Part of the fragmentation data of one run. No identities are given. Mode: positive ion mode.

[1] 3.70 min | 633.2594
(633.258 999) (631.237 57) (616.227 65) (577.192 57) (574.245 65) (569.114 57) (459.349 65) (442.353 62) (430.849 59) (430.174 86) (411.152 57) (390.927 59) (314.878 60) (300.139 95) (299.144 324) (299.101 64) (286.131 86) (253.138 57)

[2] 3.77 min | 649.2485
(649.246 483) (647.062 87) (612.917 82) (587.897 105) (586.279 108) (550.868 105) (535.821 102) (531.798 111) (473.192 84) (356.838 93) (327.130 128) (326.124 117) (300.136 172) (299.141 999) (286.146 99) (203.067 108) (195.053 96) (190.084 82)

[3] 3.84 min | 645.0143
(645.014 869) (643.339 630) (642.367 652) (630.329 543) (618.719 521) (579.040 652) (567.944 999) (554.836 587) (534.839 782) (511.164 630) (503.116 630) (472.238 630) (445.136 652) (437.092 891) (430.195 565) (422.758 587) (398.124 587) (393.830 608)

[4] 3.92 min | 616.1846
(616.178 999) (614.179 318) (600.920 227) (569.683 253) (557.154 266) (540.012 661) (535.124 234) (455.989 234) (432.843 298) (413.963 227) (355.212 208) (354.020 266) (351.960 221) (308.936 201) (270.930 285) (269.935 253) (229.921 311) (113.061 331)

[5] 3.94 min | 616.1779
(616.176 999) (570.854 110) (569.039 103) (558.160 196) (557.167 141) (540.005 269) (494.196 114) (454.801 127) (393.959 121) (351.965 103) (314.955 100) (309.948 114) (299.136 179) (290.930 124) (290.017 141) (267.940 200) (238.981 110) (223.932 96)

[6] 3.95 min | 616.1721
(616.173 999) (614.178 136) (605.761 109) (557.162 285) (526.965 100) (510.011 112) (507.939 118) (485.828 103) (438.834 106) (410.914 106) (400.807 109) (388.213 127) (354.011 100) (342.878 115) (313.148 100) (268.964 109) (247.935 100) (241.099 133)

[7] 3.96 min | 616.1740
(616.175 999) (614.302 84) (614.195 143) (558.159 101) (558.017 87) (554.769 99) (539.997 146) (519.853 168) (455.983 153) (415.965 126) (352.160 84) (312.162 82) (285.948 79) (246.981 104) (241.134 87) (227.929 84) (225.934 79) (166.088 114)

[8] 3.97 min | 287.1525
(287.152 229) (230.923 101) (220.934 97) (204.877 145) (202.059 110) (201.059 999) (170.934 176) (135.030 132) (125.046 88) (110.106 92) (107.084 158) (97.065 150) (86.099 110) (81.069 119)

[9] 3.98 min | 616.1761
(616.176 999) (589.741 114) (561.393 141) (554.159 118) (540.005 161) (506.999 138) (506.415 138) (483.124 108) (455.980 158) (432.247 188) (398.940 118) (377.913 111) (349.944 118) (290.930 178) (288.136 118) (271.935 111) (228.908 172) (157.062 131)

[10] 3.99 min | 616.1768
(616.177 999) (584.965 111) (558.167 102) (557.166 314) (552.861 114) (475.991 153) (448.013 174) (434.091 93) (390.868 105) (358.148 105) (301.158 90) (299.139 117) (289.942 111) (289.126 90) (269.939 105) (158.966 159) (156.925 129) (132.098 90)

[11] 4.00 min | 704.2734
(704.267 163) (657.049 86) (645.020 210) (644.015 999) (640.898 72) (638.958 76) (611.178 91) (565.752 96) (511.342 74) (420.153 109) (418.133 207) (355.042 94) (299.145 301) (290.063 69) (241.862 69) (235.197 101) (221.002 69) (170.095 69)

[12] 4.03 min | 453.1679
(453.167 999) (389.242 76) (373.963 85) (308.816 85) (281.140 115) (279.154 97) (204.916 106) (200.932 82) (196.904 91) (189.059 97) (186.004 61)

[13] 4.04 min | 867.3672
(864.037 63) (829.161 53) (804.983 53) (782.675 50) (780.676 44) (753.723 44) (724.727 48) (691.183 50) (632.687 53) (627.284 47) (562.816 39) (455.165 226) (454.177 280) (453.168 999) (453.087 69) (283.877 59) (133.089 48) (129.102 59)

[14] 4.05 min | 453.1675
(453.167 999) (437.307 87) (430.825 50) (428.888 73) (410.990 76) (409.970 119) (409.067 73) (386.974 96) (379.871 70) (371.917 79) (347.865 122) (339.269 79) (311.258 93) (299.123 58) (294.748 96) (253.970 102) (241.027 64) (169.023 99)

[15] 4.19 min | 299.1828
(299.182 999) (297.168 67) (271.160 108) (253.178 58) (240.136 55) (212.128 88) (192.859 108) (187.964 93) (184.890 53) (165.031 76) (107.090 67)

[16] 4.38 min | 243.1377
(243.138 999) (235.904 50) (217.971 63) (214.918 77) (209.998 112) (202.864 52) (149.011 67)

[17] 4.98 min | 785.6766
(754.384 39) (706.043 37) (670.792 37) (669.947 37) (669.787 60) (667.186 64) (627.742 50) (624.812 55) (606.688 53) (580.117 39) (537.342 43) (522.959 69) (381.294 42) (351.817 37) (335.152 45) (301.204 51) (184.894 68) (184.076 999)

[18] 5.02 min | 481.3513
(481.354 999) (466.302 101) (446.327 121) (443.242 148) (423.362 98) (416.975 87) (409.341 128) (377.344 101) (360.743 101) (339.251 108) (326.817 94) (313.163 84) (269.047 84) (243.117 94) (184.891 121) (152.047 135) (135.082 121) (117.962 94)

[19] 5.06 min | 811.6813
(786.255 110) (767.985 98) (742.462 119) (661.093 86) (643.322 89) (632.581 104) (605.555 155) (543.830 83) (533.816 137) (511.692 107) (452.269 110) (446.752 125) (317.869 95) (284.821 122) (251.132 101) (185.078 325) (184.074 999) (86.097 107)

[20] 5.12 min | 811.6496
(808.620 40) (753.727 42) (753.537 59) (658.504 45) (616.604 42) (606.607 67) (569.309 71) (544.199 64) (512.955 56) (497.313 49) (479.276 61) (478.737 44) (472.787 42) (184.076 999) (175.146 57) (175.040 61) (142.935 64) (131.068 54)

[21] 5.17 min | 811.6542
(808.592 81) (743.554 53) (733.158 91) (711.541 57) (695.064 51) (644.413 63) (627.535 79) (595.387 63) (556.071 53) (406.818 51) (391.315 61) (346.031 59) (185.079 75) (184.075 999) (159.128 63) (146.986 79) (124.976 63) (86.027 75)

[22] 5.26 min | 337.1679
(337.171 999) (335.151 183) (327.145 133) (279.186 108) (255.069 108) (242.858 114) (240.076 97) (203.022 94) (195.067 155) (189.006 161) (185.028 139) (180.894 97) (172.991 114) (167.037 175) (155.034 89) (155.001 89) (96.870 92) (82.027 111)

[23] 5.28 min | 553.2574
(551.636 691) (551.380 434) (551.326 397) (550.634 999) (550.478 331) (513.253 272) (453.992 301) (450.858 272) (447.347 323) (418.320 265) (417.272 287) (346.793 279) (278.967 272) (244.844 243) (233.090 360) (226.955 265) (221.162 279) (166.957 301)

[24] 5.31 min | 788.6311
(786.651 63) (786.595 45) (785.677 52) (784.580 26) (784.434 26) (767.227 21) (743.278 21) (722.774 21) (667.296 23) (662.542 24) (605.591 22) (427.045 24) (389.294 23) (371.353 20) (346.016 20) (185.075 23) (184.075 999) (166.877 23)

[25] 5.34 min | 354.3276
(349.314 148) (345.323 99) (332.312 290) (331.928 175) (331.305 923) (331.177 102) (317.291 82) (314.302 204) (313.293 999) (257.214 119) (255.231 89) (251.272 119) (147.090 109) (129.071 208) (114.080 122) (113.078 89) (111.062 119) (77.006 373)

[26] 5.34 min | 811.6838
(809.456 29) (808.568 38) (735.967 32) (698.116 44) (672.576 30) (632.696 44) (627.527 30) (610.198 41) (541.614 32) (405.338 28) (404.772 37) (376.990 30) (299.137 30) (296.164 37) (185.081 105) (184.074 999) (183.995 41) (115.962 30)

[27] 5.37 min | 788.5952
(786.682 50) (786.638 61) (785.641 67) (785.595 38) (784.578 34) (753.072 27) (742.339 31) (721.310 27) (696.545 25) (635.289 25) (585.218 27) (311.184 32) (285.818 29) (203.066 24) (186.076 27) (184.074 999) (125.001 29) (80.950 26)

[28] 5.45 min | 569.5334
(569.536 999) (531.441 75) (527.322 103) (525.313 72) (419.319 56) (396.851 70) (392.325 78) (381.256 72) (349.202 69) (325.205 72) (312.306 127) (296.113 57) (295.226 70) (246.042 53) (190.911 69) (185.014 56) (115.059 53) (113.081 53)

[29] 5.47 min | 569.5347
(569.534 999) (566.564 83) (553.495 83) (549.454 115) (487.460 71) (474.217 67) (443.976 58) (407.306 64) (375.362 81) (311.309 57) (301.934 64) (284.113 57) (245.053 57) (226.189 57) (189.163 57) (167.034 58) (158.989 72) (147.115 69)

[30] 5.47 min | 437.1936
(437.198 999) (435.342 79) (435.303 121) (418.278 79) (403.324 73) (375.753 100) (371.840 77) (356.205 79) (349.190 152) (311.168 75) (306.145 229) (305.140 387) (279.238 102) (233.192 71) (193.011 125) (181.000 81) (177.130 73) (164.155 96)

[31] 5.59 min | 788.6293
(786.651 57) (786.590 52) (785.648 40) (785.573 40) (642.820 38) (605.494 35) (577.495 31) (571.366 36) (521.416 29) (507.370 31) (428.305 30) (339.154 30) (282.816 30) (191.900 32) (185.074 183) (184.075 999) (163.074 31) (125.000 56)

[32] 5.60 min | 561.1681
(559.391 132) (559.358 181) (559.128 104) (558.776 93) (558.516 110) (557.400 129) (467.016 96) (410.114 102) (360.994 99) (339.250 999) (310.312 96) (308.212 93) (284.202 115) (279.031 99) (261.152 104) (219.018 93) (210.994 129) (186.136 91)

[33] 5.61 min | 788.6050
(786.610 44) (785.648 59) (751.112 20) (703.082 17) (575.280 21) (530.281 18) (437.200 26) (427.141 17) (381.310 16) (379.178 16) (342.756 19) (319.217 21) (295.092 19) (235.017 17) (185.074 21) (184.075 999) (127.008 18) (86.095 16)

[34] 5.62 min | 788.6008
(786.672 67) (786.597 93) (785.668 46) (784.598 27) (711.292 27) (619.544 36) (496.826 32) (474.994 36) (456.193 35) (442.887 28) (435.297 32) (381.290 43) (353.111 39) (187.078 34) (186.082 29) (185.082 44) (184.075 999) (184.039 27)

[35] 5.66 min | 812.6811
(812.684 55) (810.602 48) (809.607 33) (766.768 28) (749.577 42) (728.787 26) (683.694 27) (641.351 31) (627.546 35) (607.687 26) (387.184 27) (342.780 53) (323.122 29) (238.908 28) (215.185 40) (191.901 27) (190.903 27) (184.075 999)

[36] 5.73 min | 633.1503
(633.153 999) (631.443 60) (631.164 33) (630.557 55) (615.442 33) (571.478 48) (404.924 34) (373.112 35) (357.208 31) (357.041 39) (356.071 58) (349.164 43) (343.017 46) (331.113 59) (320.746 31) (300.074 38) (225.060 55) (82.948 51)

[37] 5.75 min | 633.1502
(633.151 999) (631.449 51) (630.239 74) (597.468 35) (569.223 39) (448.204 40) (448.121 33) (381.802 31) (375.098 49) (374.090 36) (372.110 44) (369.174 33) (356.079 46) (355.076 48) (300.063 36) (287.004 34) (223.075 30) (137.067 31)

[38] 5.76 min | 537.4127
(537.416 999) (535.395 183) (501.439 64) (498.285 78) (497.281 160) (420.197 71) (382.175 75) (340.256 62) (339.253 251) (337.163 85) (327.225 78) (286.229 101) (284.294 73) (283.265 73) (282.277 87) (257.279 69) (243.144 64) (149.053 96)

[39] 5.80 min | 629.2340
(629.235 626) (627.389 50) (553.363 61) (445.204 57) (391.881 57) (355.074 61) (344.108 56) (343.106 479) (332.110 113) (331.105 999) (324.184 49) (308.183 50) (300.115 95) (298.092 50) (243.117 49) (155.058 56) (95.086 47) (90.976 50)

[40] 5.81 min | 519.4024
(519.400 975) (517.378 135) (505.423 142) (503.419 92) (503.362 73) (495.145 87) (487.413 73) (485.397 88) (475.202 85) (467.401 64) (381.291 64) (377.267 194) (333.032 83) (304.234 64) (303.237 88) (240.171 87) (239.165 999) (111.117 64)

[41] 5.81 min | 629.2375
(629.241 640) (627.419 68) (627.337 82) (613.525 70) (584.967 70) (466.200 74) (375.814 70) (344.104 96) (343.103 499) (332.107 185) (331.103 999) (331.012 70) (297.090 86) (249.123 72) (235.106 70) (225.066 74) (124.083 66) (90.976 74)

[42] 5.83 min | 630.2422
(630.241 162) (628.334 74) (627.430 74) (615.463 69) (597.417 67) (445.133 155) (436.204 72) (371.101 67) (343.098 429) (341.305 98) (332.107 195) (331.108 999) (327.047 100) (324.940 64) (299.144 86) (279.240 67) (259.136 69) (187.895 67)

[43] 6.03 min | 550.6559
(548.445 472) (542.806 400) (515.471 508) (511.376 599) (502.665 654) (500.104 527) (463.356 545) (451.409 654) (420.865 999) (412.820 381) (384.749 563) (354.258 491) (323.160 527) (320.958 508) (300.305 599) (298.350 963) (216.924 781) (80.950 491)

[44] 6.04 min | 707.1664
(707.168 999) (644.045 41) (569.169 43) (540.698 39) (434.075 40) (400.812 41) (375.098 43) (373.106 39) (372.103 159) (356.068 53) (352.900 37) (320.248 37) (305.246 37) (300.059 70) (281.039 50) (269.864 36) (206.897 61) (80.950 39)

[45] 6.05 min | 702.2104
(503.100 241) (430.100 250) (429.090 461) (373.099 237) (371.107 194) (371.060 237) (360.019 181) (356.070 284) (355.062 637) (342.767 233) (300.058 215) (297.086 999) (283.048 159) (281.047 224) (265.022 245) (248.988 323) (223.066 362) (140.069 168)

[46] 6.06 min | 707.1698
(707.167 999) (705.452 23) (687.578 27) (647.265 30) (566.303 24) (552.032 23) (474.853 23) (447.118 26) (431.087 34) (405.790 26) (373.896 27) (372.103 80) (371.100 28) (357.073 40) (356.074 27) (225.057 27) (223.062 38) (191.034 23)

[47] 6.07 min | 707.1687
(707.166 999) (705.522 36) (577.913 31) (471.968 26) (447.121 34) (445.044 29) (431.089 43) (429.082 27) (382.756 25) (373.100 73) (372.097 38) (357.064 37) (356.078 54) (355.067 26) (268.817 40) (231.974 24) (190.904 29) (167.059 25)

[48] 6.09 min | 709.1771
(707.167 999) (707.060 103) (693.445 126) (542.366 90) (521.638 100) (484.129 126) (468.735 97) (457.802 126) (454.724 126) (439.134 103) (415.108 119) (381.295 90) (342.791 90) (341.162 97) (288.860 93) (284.809 103) (244.986 110) (190.903 213)

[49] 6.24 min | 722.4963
(687.418 55) (686.442 300) (685.436 999) (685.226 39) (664.467 38) (663.456 161) (640.923 42) (633.155 36) (608.400 53) (607.424 35) (607.382 36) (552.338 50) (551.351 34) (495.260 53) (439.195 52) (342.770 35) (308.838 32) (284.813 47)

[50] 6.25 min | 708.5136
(708.507 273) (665.439 164) (664.455 710) (663.452 999) (638.615 102) (608.406 118) (607.397 487) (607.309 102) (553.318 112) (552.320 102) (551.333 341) (473.161 112) (402.793 158) (400.263 158) (371.814 118) (324.951 109) (258.818 133) (80.952 99)

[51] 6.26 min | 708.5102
(708.507 569) (665.456 103) (664.457 496) (664.393 121) (663.455 999) (608.396 166) (607.400 603) (552.326 148) (551.315 306) (539.280 103) (496.270 240) (495.263 388) (342.781 148) (284.903 124) (190.903 182) (164.085 127) (148.990 150) (80.949 124)

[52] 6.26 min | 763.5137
(685.045 86) (672.456 86) (625.033 105) (584.859 72) (561.359 89) (545.660 97) (452.725 94) (431.722 102) (369.798 107) (365.842 70) (339.948 81) (315.074 97) (311.110 113) (295.153 97) (288.162 75) (184.074 419) (101.071 999) (100.114 134)

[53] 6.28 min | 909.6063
(906.299 45) (744.645 47) (685.437 105) (604.723 43) (562.923 53) (549.076 49) (479.751 41) (392.832 61) (340.783 43) (316.033 44) (298.674 54) (268.073 48) (248.171 80) (247.167 999) (246.254 59) (243.146 47) (190.904 45) (124.086 185)

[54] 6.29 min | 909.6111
(868.275 86) (685.436 216) (627.309 82) (431.236 98) (393.788 113) (388.869 108) (296.853 82) (281.011 94) (258.073 96) (247.166 999) (240.964 86) (219.915 91) (214.140 89) (206.143 101) (198.870 96) (180.111 91) (157.024 101) (124.088 207)

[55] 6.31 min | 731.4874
(729.519 76) (711.026 78) (689.324 116) (688.444 204) (687.445 999) (686.438 719) (686.358 76) (572.641 66) (565.324 88) (492.074 69) (418.708 71) (391.783 71) (346.994 71) (340.888 90) (310.137 66) (298.856 66) (181.941 66) (107.965 109)

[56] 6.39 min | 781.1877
(781.190 999) (693.972 37) (552.336 49) (533.805 35) (448.118 37) (446.121 42) (445.118 70) (429.089 93) (389.132 63) (355.077 77) (342.773 40) (299.151 43) (297.085 45) (284.813 44) (283.048 44) (281.047 43) (248.927 37) (248.001 47)

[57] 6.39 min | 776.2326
(742.209 234) (573.493 234) (503.113 190) (446.123 258) (445.119 707) (429.085 521) (373.086 278) (372.115 366) (371.105 999) (359.030 268) (355.069 687) (349.236 190) (341.022 327) (300.069 224) (299.062 390) (285.007 234) (281.054 366) (267.005 409)

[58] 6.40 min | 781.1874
(781.187 999) (505.106 41) (447.119 56) (425.337 32) (373.104 54) (372.106 95) (371.104 82) (359.030 35) (357.071 62) (355.069 33) (342.026 44) (299.091 31) (284.816 30) (282.892 30) (282.053 30) (225.049 61) (223.066 36) (124.086 62)

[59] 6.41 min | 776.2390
(445.125 470) (442.691 142) (430.080 214) (429.091 150) (371.104 821) (359.031 343) (356.074 196) (355.071 999) (341.019 300) (300.061 183) (299.060 214) (298.081 236) (285.009 142) (281.055 219) (239.106 196) (224.069 196) (223.067 287) (184.077 163)

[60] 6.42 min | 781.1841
(781.186 999) (487.301 30) (431.092 66) (400.726 60) (374.102 27) (372.103 27) (371.106 53) (359.024 33) (357.157 29) (357.068 47) (355.074 51) (304.037 27) (302.788 27) (300.071 41) (299.064 48) (298.085 36) (226.056 27) (80.946 33)

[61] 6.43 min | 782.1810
(782.191 999) (780.410 79) (778.226 77) (717.542 94) (506.108 77) (402.735 90) (400.728 167) (373.113 77) (372.109 100) (366.753 108) (284.817 128) (218.900 106) (206.898 87) (181.013 79) (124.088 181) (122.091 128) (116.104 77) (107.967 79)

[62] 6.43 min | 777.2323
(661.342 195) (551.880 185) (545.323 250) (449.809 190) (442.869 245) (432.683 195) (430.100 245) (373.083 240) (372.109 205) (371.106 999) (358.821 240) (355.071 455) (302.077 235) (299.062 245) (297.090 255) (288.094 190) (223.067 310) (128.107 185)

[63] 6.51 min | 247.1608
(238.782 38) (206.140 136) (204.994 36) (165.112 45) (148.090 56) (124.088 999) (124.060 41) (124.010 24) (83.055 41) (80.947 46)

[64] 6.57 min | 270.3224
(270.319 999) (213.118 75) (82.025 52)

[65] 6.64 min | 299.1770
(265.107 999) (253.180 441) (252.872 441) (210.883 813) (184.953 465) (132.066 883)

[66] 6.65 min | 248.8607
(221.919 42) (208.927 48) (189.115 66) (184.090 57) (171.117 68) (165.110 64) (148.087 90) (141.975 79) (125.091 272) (124.088 999) (108.061 68) (82.944 131) (80.948 377)

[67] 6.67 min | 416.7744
(395.125 118) (371.823 121) (333.805 73) (317.289 73) (296.969 55) (248.931 97) (244.829 94) (190.903 146) (188.907 80) (145.029 73) (119.086 166) (82.945 170) (80.948 999)

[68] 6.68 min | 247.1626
(247.163 236) (206.141 44) (189.117 104) (148.089 72) (125.083 47) (124.088 999) (80.949 131)

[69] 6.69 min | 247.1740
(218.833 66) (217.892 46) (213.028 31) (205.966 37) (195.872 26) (148.087 94) (128.035 41) (125.841 34) (125.135 33) (125.090 228) (124.088 999) (90.976 78) (80.945 33)

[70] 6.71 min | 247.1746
(247.172 95) (214.015 32) (206.146 142) (204.988 37) (189.123 26) (180.913 18) (165.113 88) (148.088 119) (125.089 66) (124.087 999) (107.060 37) (90.980 36) (80.948 91)

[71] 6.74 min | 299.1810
(299.185 999) (297.278 67) (255.128 73) (203.176 87) (187.880 96) (184.893 84) (176.978 67) (175.030 93)

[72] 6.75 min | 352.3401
(352.345 340) (347.322 63) (330.329 235) (329.325 999) (312.303 67) (311.320 71) (308.962 83) (282.825 87) (260.257 146) (233.122 126) (189.162 83) (158.964 69) (127.093 172) (101.077 134) (91.057 65) (87.065 65) (85.044 71) (80.951 111)

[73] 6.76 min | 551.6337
(551.635 999) (549.249 105) (478.001 105) (471.795 66) (458.789 88) (436.975 90) (387.900 73) (385.745 78) (272.968 66) (253.283 66) (247.147 88) (244.927 63) (213.963 71) (206.919 122) (205.997 95) (197.030 71) (163.905 66) (158.992 68)

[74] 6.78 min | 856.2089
(856.205 999) (764.833 120) (709.693 112) (567.029 123) (446.132 142) (445.110 99) (440.182 115) (430.100 115) (392.864 104) (392.832 99) (373.100 145) (371.104 288) (361.027 162) (358.067 96) (357.071 151) (356.073 233) (299.066 151) (199.179 107)

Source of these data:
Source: Homo sapiens
Instrument: maXis
Preparation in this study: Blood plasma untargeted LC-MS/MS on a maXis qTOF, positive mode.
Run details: clinical group: before antibiotics; material: blood plasma; time: 360 min after dosing; treatment: probe drugs (omeprazole, dextromethorphan, caffeine, midazolam); method: LC-MS/MS positive mode maXis
Title: INN - Drug Metabolism Blood
Keywords: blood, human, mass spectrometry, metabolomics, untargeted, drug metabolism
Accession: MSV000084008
